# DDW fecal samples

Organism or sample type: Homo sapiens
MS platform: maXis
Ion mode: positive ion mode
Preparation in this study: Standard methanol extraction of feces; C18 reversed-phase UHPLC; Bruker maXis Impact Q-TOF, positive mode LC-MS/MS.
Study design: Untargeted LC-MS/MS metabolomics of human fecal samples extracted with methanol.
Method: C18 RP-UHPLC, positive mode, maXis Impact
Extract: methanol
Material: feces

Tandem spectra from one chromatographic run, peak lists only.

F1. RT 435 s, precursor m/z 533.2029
#Peak m/z	rel_int
503.139	1.000
163.075	0.847
105.034	0.692
362.128	0.683
399.113	0.601
504.142	0.337
521.149	0.302
301.110	0.299
215.023	0.158
381.105	0.156
319.050	0.146
400.115	0.136
522.154	0.110
164.078	0.103

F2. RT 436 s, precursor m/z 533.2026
#Peak m/z	rel_int
163.075	1.000
105.033	0.855
503.139	0.811
399.113	0.630
362.129	0.535
521.149	0.420
301.111	0.313
504.143	0.296
319.051	0.190
381.101	0.176
400.115	0.170
522.154	0.153
215.024	0.151
197.011	0.149

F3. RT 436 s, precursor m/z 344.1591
#Peak m/z	rel_int
105.034	1.000
163.075	0.890
164.079	0.121
106.037	0.083

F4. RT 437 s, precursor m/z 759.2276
#Peak m/z	rel_int
435.091	1.000
399.112	0.533
437.088	0.310
417.081	0.223
436.093	0.196
421.238	0.189
381.104	0.142
400.114	0.126
163.076	0.121
365.142	0.098
319.048	0.093
438.093	0.049
313.050	0.047
197.014	0.045

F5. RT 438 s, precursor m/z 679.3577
#Peak m/z	rel_int
365.137	1.000
366.143	0.252
337.205	0.192
337.108	0.164
679.352	0.121
355.217	0.055
319.196	0.046
338.106	0.040
367.146	0.035
677.427	0.035
335.217	0.034
661.349	0.032
338.209	0.031
379.249	0.029

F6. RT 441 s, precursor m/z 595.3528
#Peak m/z	rel_int
595.354	1.000
593.678	0.293
593.347	0.244
133.087	0.082
495.253	0.063
89.061	0.056
144.076	0.055
247.204	0.053
337.205	0.050
451.236	0.041
177.118	0.037
124.082	0.034
243.118	0.033
166.094	0.031

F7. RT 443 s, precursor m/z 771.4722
#Peak m/z	rel_int
771.467	1.000
247.207	0.032
133.086	0.028
177.112	0.025
291.233	0.025
768.454	0.022
89.062	0.020
768.975	0.020
166.095	0.016
144.076	0.016
146.092	0.016
165.094	0.013
221.139	0.013
451.227	0.013

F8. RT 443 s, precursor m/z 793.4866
#Peak m/z	rel_int
793.481	1.000
605.555	0.493
606.557	0.264
607.564	0.077
341.307	0.053
352.285	0.048
133.087	0.043
790.984	0.037
265.255	0.032
790.472	0.030
177.115	0.026
791.513	0.026
247.209	0.025
353.288	0.025

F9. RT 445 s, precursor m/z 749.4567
#Peak m/z	rel_int
749.455	1.000
605.556	0.043
133.087	0.035
746.444	0.026
247.206	0.023
89.060	0.022
291.231	0.021
747.443	0.020
121.066	0.019
746.943	0.018
177.114	0.016
606.559	0.015
371.163	0.014
144.076	0.014

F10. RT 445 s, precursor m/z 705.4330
#Peak m/z	rel_int
705.428	1.000
133.086	0.040
702.423	0.035
365.140	0.030
247.207	0.027
702.920	0.024
177.114	0.021
144.077	0.020
89.059	0.018
291.232	0.017
121.065	0.013
165.093	0.013
423.202	0.012
451.232	0.012

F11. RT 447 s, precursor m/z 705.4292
#Peak m/z	rel_int
705.427	1.000
365.137	0.082
133.086	0.042
702.924	0.034
702.416	0.033
121.065	0.025
89.060	0.024
291.233	0.024
644.014	0.021
353.203	0.019
423.204	0.018
247.211	0.017
261.114	0.017

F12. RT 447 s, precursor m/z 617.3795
#Peak m/z	rel_int
617.374	1.000
540.008	0.298
558.019	0.106
477.991	0.103
475.996	0.077
455.991	0.065
614.365	0.053
393.975	0.047
614.867	0.046
413.980	0.045
331.957	0.038
615.367	0.038
415.975	0.032
247.206	0.028

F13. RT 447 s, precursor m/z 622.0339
#Peak m/z	rel_int
622.034	1.000
540.010	0.110
477.993	0.044
558.021	0.040
393.972	0.025
475.997	0.025
455.991	0.016
415.977	0.016
331.956	0.015
541.015	0.013
413.979	0.013
351.963	0.012
457.986	0.008
289.944	0.007

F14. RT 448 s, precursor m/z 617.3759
#Peak m/z	rel_int
617.374	1.000
540.010	0.538
477.993	0.249
558.020	0.176
319.227	0.120
475.995	0.113
393.974	0.109
455.990	0.092
415.973	0.083
413.976	0.077
614.364	0.068
351.963	0.048
331.956	0.041
457.986	0.036

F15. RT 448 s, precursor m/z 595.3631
#Peak m/z	rel_int
595.361	1.000
592.352	0.058
592.856	0.044
133.087	0.025
593.365	0.023
247.208	0.020
297.247	0.017
291.229	0.015
89.059	0.014
121.064	0.012
165.093	0.012
532.282	0.010
451.237	0.009
407.205	0.009

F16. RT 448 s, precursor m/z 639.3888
#Peak m/z	rel_int
639.387	1.000
636.381	0.070
121.062	0.045
636.874	0.040
365.139	0.039
247.210	0.029
451.227	0.025
89.061	0.023
637.370	0.023
341.208	0.020
602.030	0.020

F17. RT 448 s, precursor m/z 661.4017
#Peak m/z	rel_int
661.404	1.000
365.139	0.663
366.144	0.158
319.226	0.074
133.086	0.069
658.400	0.064
658.888	0.058
659.398	0.053
89.059	0.040
320.235	0.035
371.213	0.035
247.209	0.033
367.139	0.029

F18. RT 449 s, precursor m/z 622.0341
#Peak m/z	rel_int
622.034	1.000
540.010	0.107
477.993	0.048
558.020	0.042
475.998	0.028
393.973	0.026
455.991	0.022
413.979	0.016
415.976	0.015
541.013	0.015
331.955	0.013
351.963	0.010
289.945	0.008
287.948	0.006

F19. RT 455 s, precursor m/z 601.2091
#Peak m/z	rel_int
601.211	1.000
233.079	0.098
381.099	0.098
319.225	0.081
341.309	0.072

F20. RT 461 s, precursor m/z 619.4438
#Peak m/z	rel_int
619.444	1.000
540.010	0.631
558.019	0.244
477.992	0.243
475.997	0.122
455.990	0.119
393.973	0.096
415.976	0.084
413.980	0.079
541.012	0.061
331.958	0.059
351.962	0.054
617.429	0.037
289.944	0.036

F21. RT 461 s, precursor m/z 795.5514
#Peak m/z	rel_int
795.551	1.000
607.562	0.042
606.554	0.030
608.562	0.014
729.940	0.009
323.259	0.008

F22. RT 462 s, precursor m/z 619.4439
#Peak m/z	rel_int
619.444	1.000
540.009	0.454
477.993	0.199
558.020	0.193
475.997	0.104
455.990	0.098
393.973	0.093
413.980	0.071
415.975	0.066
331.956	0.056
541.012	0.041
457.985	0.032
351.964	0.030
289.944	0.028

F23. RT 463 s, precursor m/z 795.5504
#Peak m/z	rel_int
795.550	1.000
607.563	0.065
606.559	0.042
337.103	0.010
608.556	0.009
793.525	0.009
731.938	0.008
793.436	0.007
729.951	0.007
352.282	0.007

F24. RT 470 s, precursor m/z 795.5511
#Peak m/z	rel_int
795.550	1.000
607.565	0.029
606.559	0.019
605.561	0.008
608.563	0.006

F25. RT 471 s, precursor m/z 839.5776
#Peak m/z	rel_int
839.577	1.000

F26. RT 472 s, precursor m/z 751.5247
#Peak m/z	rel_int
751.525	1.000
325.197	0.008

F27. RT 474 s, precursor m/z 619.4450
#Peak m/z	rel_int
619.445	1.000
540.010	0.153
477.993	0.059
558.021	0.051
393.973	0.032
455.991	0.029
475.996	0.028
413.979	0.023
415.975	0.022
331.957	0.015
351.963	0.014
541.010	0.010
289.947	0.009
353.958	0.008

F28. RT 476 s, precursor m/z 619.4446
#Peak m/z	rel_int
619.444	1.000
540.009	0.200
558.020	0.076
477.992	0.072
393.974	0.040
475.999	0.039
455.991	0.035
415.972	0.027
413.981	0.026
331.955	0.019
541.013	0.018
457.983	0.015
351.962	0.014
289.946	0.010

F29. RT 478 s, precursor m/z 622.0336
#Peak m/z	rel_int
622.033	1.000
619.444	0.149
540.010	0.117
620.447	0.061
477.992	0.041
558.021	0.038
475.997	0.026
393.973	0.022
455.990	0.022
415.975	0.017
413.979	0.015
331.955	0.013
541.010	0.013
351.963	0.008

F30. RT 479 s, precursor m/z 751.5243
#Peak m/z	rel_int
751.524	1.000
607.563	0.007
605.554	0.006
355.279	0.006

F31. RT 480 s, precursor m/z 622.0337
#Peak m/z	rel_int
622.034	1.000
619.445	0.394
620.448	0.158
540.010	0.115
477.994	0.044
558.020	0.039
393.975	0.027
475.997	0.026
455.991	0.023
413.981	0.017
415.975	0.017
541.011	0.013
331.956	0.013
351.962	0.010

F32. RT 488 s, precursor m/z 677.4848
#Peak m/z	rel_int
677.484	1.000
321.245	0.062
675.410	0.056
355.285	0.053
675.454	0.049

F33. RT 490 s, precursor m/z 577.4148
#Peak m/z	rel_int
397.350	1.000
575.417	0.547
398.352	0.282
303.186	0.084
399.355	0.049
415.363	0.035
285.175	0.031

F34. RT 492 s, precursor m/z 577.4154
#Peak m/z	rel_int
397.351	1.000
575.417	0.816
398.352	0.364
577.417	0.093
399.357	0.061
81.070	0.041
303.183	0.040

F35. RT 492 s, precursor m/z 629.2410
#Peak m/z	rel_int
629.238	1.000
409.129	0.353
261.110	0.292
507.206	0.143
410.133	0.100
508.210	0.047
262.115	0.043

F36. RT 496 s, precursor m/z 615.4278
#Peak m/z	rel_int
615.427	1.000

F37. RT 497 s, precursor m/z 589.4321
#Peak m/z	rel_int
589.433	1.000
409.347	0.252
410.351	0.088
411.360	0.040
558.019	0.018

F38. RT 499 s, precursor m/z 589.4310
#Peak m/z	rel_int
589.433	1.000
409.352	0.289
410.354	0.137
411.360	0.067
337.104	0.040
558.020	0.037

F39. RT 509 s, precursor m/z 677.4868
#Peak m/z	rel_int
677.484	1.000
379.283	0.167
184.075	0.071
321.236	0.054
675.473	0.046

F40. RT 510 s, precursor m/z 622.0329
#Peak m/z	rel_int
622.033	1.000
540.010	0.117
477.992	0.045
558.021	0.041
393.973	0.026
475.996	0.022
455.991	0.022
413.978	0.017
415.973	0.013
541.010	0.013
331.954	0.011
289.944	0.008
351.961	0.007
478.993	0.006

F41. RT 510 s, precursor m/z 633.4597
#Peak m/z	rel_int
633.461	1.000
631.425	0.242
337.204	0.075

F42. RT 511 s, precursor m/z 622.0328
#Peak m/z	rel_int
622.033	1.000
540.009	0.119
477.992	0.046
558.020	0.044
475.995	0.025
393.973	0.024
455.991	0.022
413.979	0.016
541.011	0.014
415.975	0.013
331.955	0.013
351.962	0.010
289.944	0.007
457.985	0.007

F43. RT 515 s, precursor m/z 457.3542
#Peak m/z	rel_int
457.355	1.000
395.369	0.085
396.370	0.073
455.333	0.050
161.133	0.048
413.377	0.045
109.102	0.041

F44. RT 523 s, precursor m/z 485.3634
#Peak m/z	rel_int
485.361	1.000
483.378	0.058

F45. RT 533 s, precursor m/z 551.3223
#Peak m/z	rel_int
551.323	1.000
477.250	0.103
449.253	0.097
451.268	0.076
331.218	0.059
495.257	0.051
450.261	0.039
549.413	0.033
478.254	0.029
452.271	0.027
421.181	0.022
313.206	0.020
314.214	0.020
496.265	0.020

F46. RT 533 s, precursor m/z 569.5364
#Peak m/z	rel_int
569.535	1.000
317.247	0.064
117.074	0.053
567.382	0.052
299.249	0.038

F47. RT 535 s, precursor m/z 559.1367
#Peak m/z	rel_int
559.134	1.000
227.037	0.044
225.055	0.042
301.059	0.032

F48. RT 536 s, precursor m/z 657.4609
#Peak m/z	rel_int
657.461	1.000

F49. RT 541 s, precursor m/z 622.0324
#Peak m/z	rel_int
622.032	1.000
540.009	0.114
477.991	0.047
558.020	0.037
455.989	0.023
475.995	0.022
393.972	0.021
415.973	0.017
413.980	0.016
541.010	0.014
331.955	0.011
351.963	0.008
289.942	0.007
457.983	0.006

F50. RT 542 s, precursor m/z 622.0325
#Peak m/z	rel_int
622.032	1.000
540.009	0.125
477.992	0.047
558.019	0.042
393.971	0.026
475.996	0.025
455.990	0.022
415.974	0.018
413.980	0.017
541.012	0.016
331.955	0.012
351.962	0.010
457.987	0.009
289.946	0.008

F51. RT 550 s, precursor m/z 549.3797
#Peak m/z	rel_int
549.377	1.000
547.366	0.168
547.336	0.120

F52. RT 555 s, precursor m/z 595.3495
#Peak m/z	rel_int
595.349	1.000
539.285	0.117
593.337	0.043
540.289	0.038
593.405	0.035
497.389	0.030
465.210	0.025

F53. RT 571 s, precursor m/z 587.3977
#Peak m/z	rel_int
301.155	1.000
302.161	0.175
299.141	0.174
411.365	0.105
288.148	0.094
587.398	0.084
558.021	0.065
585.441	0.060
449.327	0.043
273.163	0.035
166.093	0.034

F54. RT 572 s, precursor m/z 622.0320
#Peak m/z	rel_int
622.032	1.000
540.008	0.122
477.990	0.046
558.018	0.043
475.996	0.027
455.989	0.024
393.972	0.023
541.011	0.017
413.977	0.017
415.974	0.015
331.955	0.013
351.961	0.010
289.945	0.009
457.984	0.007

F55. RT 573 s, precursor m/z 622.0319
#Peak m/z	rel_int
622.032	1.000
540.008	0.117
558.019	0.047
477.992	0.045
393.972	0.026
475.994	0.025
455.989	0.023
415.975	0.016
331.955	0.015
413.977	0.015
541.011	0.014
351.960	0.008
289.943	0.007
291.939	0.007

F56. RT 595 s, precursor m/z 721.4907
#Peak m/z	rel_int
721.490	1.000
533.386	0.177
437.221	0.084
184.071	0.070
719.489	0.067
534.384	0.064
282.280	0.042
211.097	0.038
438.221	0.029
718.551	0.019

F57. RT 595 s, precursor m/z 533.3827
#Peak m/z	rel_int
533.383	1.000
282.282	0.061
531.405	0.057
262.253	0.051

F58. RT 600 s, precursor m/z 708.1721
#Peak m/z	rel_int
708.172	1.000
413.287	0.036
705.519	0.036
357.067	0.031
184.075	0.031
355.065	0.027
704.504	0.023
223.066	0.023
706.490	0.022

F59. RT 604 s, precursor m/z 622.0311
#Peak m/z	rel_int
622.031	1.000
540.007	0.125
477.991	0.044
558.018	0.039
475.995	0.029
393.972	0.026
455.988	0.023
415.973	0.018
413.978	0.016
331.953	0.016
541.012	0.015
351.961	0.010
289.944	0.010
457.985	0.008

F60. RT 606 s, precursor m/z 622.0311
#Peak m/z	rel_int
622.031	1.000
540.008	0.124
477.990	0.048
558.018	0.046
475.995	0.028
393.972	0.025
455.988	0.021
413.978	0.017
541.010	0.017
415.974	0.017
351.960	0.012
331.954	0.012
289.944	0.007
478.989	0.006

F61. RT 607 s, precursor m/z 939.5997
#Peak m/z	rel_int
939.600	1.000
519.407	0.025

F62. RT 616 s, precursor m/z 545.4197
#Peak m/z	rel_int
261.147	1.000
545.419	0.508
262.150	0.211
494.002	0.040
543.426	0.039
543.388	0.031

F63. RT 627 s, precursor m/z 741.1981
#Peak m/z	rel_int
299.062	1.000
262.254	0.614
359.029	0.479
167.056	0.416
239.097	0.331
149.045	0.286
415.037	0.263
300.062	0.256
225.043	0.241
281.050	0.174
544.510	0.174
355.071	0.167
301.060	0.158
360.031	0.153

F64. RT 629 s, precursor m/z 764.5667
#Peak m/z	rel_int
764.564	1.000
184.072	0.057
605.550	0.035

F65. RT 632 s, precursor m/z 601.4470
#Peak m/z	rel_int
317.174	1.000
601.446	0.317
318.175	0.168
126.065	0.056
319.223	0.045
411.366	0.037
599.426	0.037
315.159	0.029
412.366	0.028
229.007	0.027
319.190	0.022
125.078	0.020

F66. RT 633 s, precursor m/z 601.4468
#Peak m/z	rel_int
411.363	1.000
317.172	0.338
412.366	0.228
601.448	0.085
318.175	0.069
413.369	0.051
319.225	0.024
126.067	0.020

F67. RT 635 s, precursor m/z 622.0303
#Peak m/z	rel_int
622.031	1.000
540.007	0.121
477.991	0.050
558.018	0.043
475.995	0.029
455.988	0.023
393.971	0.023
415.972	0.020
413.978	0.017
541.008	0.016
331.954	0.012
351.961	0.010
289.942	0.008
478.990	0.007

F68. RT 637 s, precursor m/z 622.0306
#Peak m/z	rel_int
622.031	1.000
540.007	0.119
477.990	0.048
558.018	0.043
475.995	0.029
393.972	0.025
455.989	0.023
415.973	0.018
413.977	0.017
541.008	0.013
331.954	0.012
351.961	0.011
457.985	0.007
353.956	0.007

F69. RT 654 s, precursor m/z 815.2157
#Peak m/z	rel_int
355.071	1.000
299.061	0.707
239.095	0.483
359.029	0.366
356.071	0.334
167.055	0.318
285.009	0.315
225.042	0.272
357.070	0.242
300.062	0.211
149.044	0.188
415.038	0.163
281.052	0.139
344.977	0.134

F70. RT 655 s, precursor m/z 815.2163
#Peak m/z	rel_int
355.069	1.000
299.061	0.611
239.094	0.525
359.029	0.449
285.010	0.395
356.070	0.354
167.054	0.288
149.044	0.276
415.034	0.257
300.063	0.244
225.041	0.233
357.070	0.223
221.085	0.182
418.998	0.164

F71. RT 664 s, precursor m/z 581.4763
#Peak m/z	rel_int
581.476	1.000
262.253	0.255
411.362	0.204
412.366	0.069
558.021	0.058
452.359	0.056
280.261	0.041

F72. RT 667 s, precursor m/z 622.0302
#Peak m/z	rel_int
622.030	1.000
540.007	0.128
558.018	0.051
477.990	0.051
475.995	0.034
393.971	0.026
455.988	0.025
415.973	0.019
541.009	0.017
413.978	0.017
331.954	0.014
351.960	0.009
457.983	0.009
289.943	0.007

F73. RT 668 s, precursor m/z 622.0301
#Peak m/z	rel_int
622.030	1.000
540.007	0.126
477.990	0.047
558.017	0.046
475.995	0.030
393.971	0.025
455.988	0.024
415.973	0.019
541.010	0.018
413.976	0.017
331.954	0.013
351.961	0.010
289.944	0.008
457.984	0.007

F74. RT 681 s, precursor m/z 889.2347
#Peak m/z	rel_int
359.029	1.000
355.069	0.939
239.094	0.723
299.062	0.549
429.088	0.548
225.042	0.487
285.010	0.350
356.071	0.338
360.031	0.328
167.055	0.277
149.044	0.252
430.093	0.250
361.027	0.208
357.068	0.201

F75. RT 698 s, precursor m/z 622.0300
#Peak m/z	rel_int
622.030	1.000
540.007	0.125
477.990	0.047
558.018	0.040
475.994	0.028
393.970	0.027
455.988	0.021
413.977	0.019
415.971	0.019
541.010	0.014
331.954	0.013
351.960	0.011
289.944	0.007
457.984	0.007

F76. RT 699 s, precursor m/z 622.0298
#Peak m/z	rel_int
622.030	1.000
540.007	0.113
558.018	0.043
477.990	0.042
475.994	0.026
393.971	0.025
455.987	0.021
415.973	0.017
413.978	0.015
541.010	0.014
331.954	0.013
351.961	0.011
353.955	0.007
457.985	0.007

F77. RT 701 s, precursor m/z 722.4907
#Peak m/z	rel_int
607.392	1.000
551.330	0.884
495.267	0.729
663.456	0.685
608.397	0.473
552.335	0.379
664.459	0.328
496.271	0.269
439.207	0.123
609.395	0.100
665.463	0.088
685.436	0.049
553.335	0.048
440.207	0.046

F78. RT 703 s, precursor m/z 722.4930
#Peak m/z	rel_int
607.392	1.000
551.330	0.992
495.267	0.921
663.454	0.812
608.395	0.452
552.333	0.420
664.459	0.406
496.271	0.293
439.204	0.170
609.399	0.091
665.461	0.077
553.335	0.069
440.207	0.051
497.272	0.050

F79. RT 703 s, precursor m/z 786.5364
#Peak m/z	rel_int
124.086	1.000
607.391	0.496
663.454	0.448
551.327	0.436
495.266	0.389
664.459	0.240
608.395	0.240
496.275	0.161
552.334	0.150
125.087	0.102
123.092	0.078
609.398	0.068
126.065	0.056
439.202	0.045

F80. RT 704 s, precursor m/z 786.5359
#Peak m/z	rel_int
124.086	1.000
607.391	0.516
551.329	0.475
495.265	0.407
663.457	0.302
608.393	0.188
552.334	0.164
664.457	0.141
126.066	0.111
496.275	0.105
125.083	0.078
123.089	0.061
665.465	0.053
609.397	0.044

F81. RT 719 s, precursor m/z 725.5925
#Peak m/z	rel_int
725.593	1.000
723.591	0.061
551.337	0.060
607.391	0.058
552.328	0.056
496.278	0.048

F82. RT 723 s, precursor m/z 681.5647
#Peak m/z	rel_int
681.565	1.000
337.275	0.098

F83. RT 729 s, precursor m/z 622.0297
#Peak m/z	rel_int
622.030	1.000
540.007	0.115
558.017	0.042
477.989	0.042
393.971	0.026
475.994	0.024
455.987	0.022
415.972	0.017
413.977	0.016
541.009	0.014
331.954	0.013
351.960	0.010
457.984	0.007
289.943	0.007

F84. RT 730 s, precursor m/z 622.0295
#Peak m/z	rel_int
622.030	1.000
540.007	0.118
558.017	0.044
477.990	0.042
475.993	0.028
393.971	0.025
455.987	0.022
413.978	0.016
415.973	0.015
541.008	0.014
331.953	0.012
351.960	0.011
457.984	0.008
289.942	0.007

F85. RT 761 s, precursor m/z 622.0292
#Peak m/z	rel_int
622.029	1.000
540.006	0.118
477.990	0.048
558.016	0.042
475.993	0.033
393.971	0.025
455.988	0.023
413.977	0.019
415.971	0.016
541.008	0.014
331.954	0.013
351.961	0.011
289.943	0.010
457.985	0.008

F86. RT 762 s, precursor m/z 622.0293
#Peak m/z	rel_int
622.029	1.000
540.006	0.118
477.989	0.048
558.017	0.041
475.994	0.028
393.970	0.025
455.987	0.025
413.977	0.016
541.010	0.016
331.953	0.015
415.972	0.014
351.961	0.009
289.943	0.008
457.981	0.007

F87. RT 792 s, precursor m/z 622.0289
#Peak m/z	rel_int
622.029	1.000
540.005	0.112
477.990	0.049
558.016	0.035
475.994	0.033
393.970	0.027
455.988	0.021
413.976	0.018
415.971	0.016
331.951	0.011
541.007	0.011
289.943	0.008
351.961	0.008
395.967	0.006

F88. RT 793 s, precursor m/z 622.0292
#Peak m/z	rel_int
622.029	1.000
540.007	0.124
477.989	0.050
558.016	0.044
475.994	0.030
393.968	0.028
455.988	0.024
413.976	0.018
331.953	0.017
541.009	0.016
415.972	0.015
351.962	0.012
457.983	0.009
289.941	0.008

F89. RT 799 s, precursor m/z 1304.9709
#Peak m/z	rel_int
701.961	1.000
703.960	0.490
1304.977	0.133
702.965	0.116
704.959	0.087
622.032	0.066
713.953	0.040
711.962	0.039
705.973	0.031
681.959	0.024

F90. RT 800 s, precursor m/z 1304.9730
#Peak m/z	rel_int
701.962	1.000
703.962	0.434
1304.974	0.134
702.961	0.108
711.956	0.078
704.961	0.069
622.034	0.044
713.952	0.040
705.982	0.025

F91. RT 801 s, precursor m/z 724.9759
#Peak m/z	rel_int
701.959	1.000
703.961	0.502
702.956	0.122
681.958	0.106
582.020	0.067
602.020	0.060
711.959	0.054
622.029	0.052
683.971	0.052
637.934	0.047
713.953	0.044
